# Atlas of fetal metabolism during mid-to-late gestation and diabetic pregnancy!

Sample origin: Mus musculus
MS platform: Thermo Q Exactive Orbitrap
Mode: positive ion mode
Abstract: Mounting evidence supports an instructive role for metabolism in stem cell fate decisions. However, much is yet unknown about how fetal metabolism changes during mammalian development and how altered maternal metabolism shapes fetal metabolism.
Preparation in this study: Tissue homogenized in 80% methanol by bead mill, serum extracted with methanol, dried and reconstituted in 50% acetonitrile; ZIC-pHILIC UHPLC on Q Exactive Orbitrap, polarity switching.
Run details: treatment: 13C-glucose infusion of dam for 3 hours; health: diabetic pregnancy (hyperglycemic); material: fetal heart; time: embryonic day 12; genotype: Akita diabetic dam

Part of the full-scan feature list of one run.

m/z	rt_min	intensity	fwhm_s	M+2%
114.0552	12.56	7.3e3	334	-
104.0824	12.56	7.3e3	138	-
187.1077	12.56	7.1e3	281	-
120.1021	12.56	5.8e3	141	-
315.1493	12.56	5.4e3	63	-
230.1746	12.56	5.4e3	193	-
153.0909	12.56	5.3e3	179	-
176.1165	12.62	2.7e5	27	-
175.1268	12.62	1.3e5	27	-
158.0924	12.62	1.1e5	27	-
175.1253	12.62	7.8e4	27	-
175.1291	12.62	4.3e4	27	-
219.1085	12.62	3.8e4	24	-
175.1041	12.62	3.7e4	31	-
175.1347	12.62	3.7e4	20	-
130.0976	12.62	2.1e4	31	-
213.0746	12.62	2.0e4	24	-
157.0285	12.62	1.8e4	377	-
175.3041	12.62	1.7e4	24	-
349.2301	12.62	1.7e4	14	-
201.1158	12.62	1.5e4	24	-
237.0809	12.62	1.5e4	27	-
371.2122	12.62	1.3e4	17	-
253.0961	12.62	1.2e4	27	-
235.0980	12.62	1.0e4	20	-
317.0594	12.62	9.5e3	24	-
157.1223	12.62	9.4e3	358	-
353.2066	12.62	6.6e3	61	-
221.0739	12.62	6.2e3	196	-
262.1435	12.62	6.1e3	140	-
197.1009	12.67	2.7e5	27	-
175.0936	12.67	1.5e5	20	-
219.0827	12.67	9.0e4	27	-
175.0580	12.67	7.7e4	34	-
123.0405	12.67	6.4e4	284	-
254.0921	12.67	3.5e4	27	-
238.1146	12.67	3.2e4	27	-
175.1066	12.67	2.3e4	34	-
179.0905	12.67	1.5e4	31	-
276.0729	12.67	1.5e4	31	-
223.0963	12.67	1.3e4	446	-
313.9829	12.67	1.3e4	132	-
163.0328	12.67	1.1e4	294	-
221.0170	12.67	9.6e3	176	-
125.0380	12.67	9.5e3	294	-
253.0582	12.67	9.3e3	17	-
259.0749	12.67	8.4e3	20	-
302.9165	12.67	8.3e3	87	-
235.0566	12.67	7.6e3	24	-
177.9574	12.67	6.9e3	119	-
172.1695	12.67	6.5e3	304	-
225.1957	12.67	4.8e3	106	-
175.1457	12.73	1.1e5	24	-
212.0605	12.73	5.2e4	44	-
175.1822	12.73	3.0e4	34	-
175.1384	12.73	2.7e4	27	-
165.0675	12.73	1.2e4	267	-
198.0972	12.73	6.3e3	101	-
331.0017	12.73	4.9e3	67	-
118.0729	12.73	4.8e3	179	-
189.1478	12.78	5.8e3	27	-
216.1231	12.78	5.5e3	166	-
157.0801	12.78	5.3e3	53	-
103.0870	12.78	5.1e3	91	-
204.1595	12.78	4.9e3	38	-
123.0073	12.78	4.6e3	159	-
295.9727	12.84	7.3e3	74	-
246.9218	12.84	7.2e3	80	-
434.0380	12.84	7.1e3	86	-
150.0266	12.84	4.7e3	145	-
264.1590	12.84	4.5e3	85	-
243.9361	12.84	4.2e3	53	-
212.1291	12.90	5.0e4	190	-
166.0644	12.90	1.5e4	270	-
244.9326	12.90	1.3e4	112	-
189.1636	12.90	1.2e4	25	-
320.9687	12.90	1.0e4	119	-
189.1421	12.90	9.0e3	24	-
318.9381	12.90	8.7e3	105	-
176.9615	12.90	8.2e3	155	-
184.9660	12.90	6.9e3	98	-
380.8938	12.90	6.1e3	50	-
262.2375	12.90	5.7e3	176	-
157.0859	12.90	5.4e3	183	-
402.8751	12.90	4.9e3	68	-
143.0108	12.90	4.7e3	155	-
240.9246	12.90	4.7e3	71	-
211.1166	12.96	2.4e4	24	-
190.1317	12.96	1.9e4	24	-
322.9098	12.96	1.4e4	148	-
391.9601	12.96	1.1e4	115	-
178.9861	12.96	7.7e3	158	-
324.8982	12.96	6.4e3	78	-
233.0985	12.96	6.2e3	14	-
183.1016	12.96	5.8e3	169	-
164.0917	12.96	5.7e3	166	-
195.0651	12.96	5.7e3	103	-
212.0134	13.01	2.4e4	51	-
144.1131	13.01	1.2e4	31	-
396.9156	13.01	1.1e4	137	-
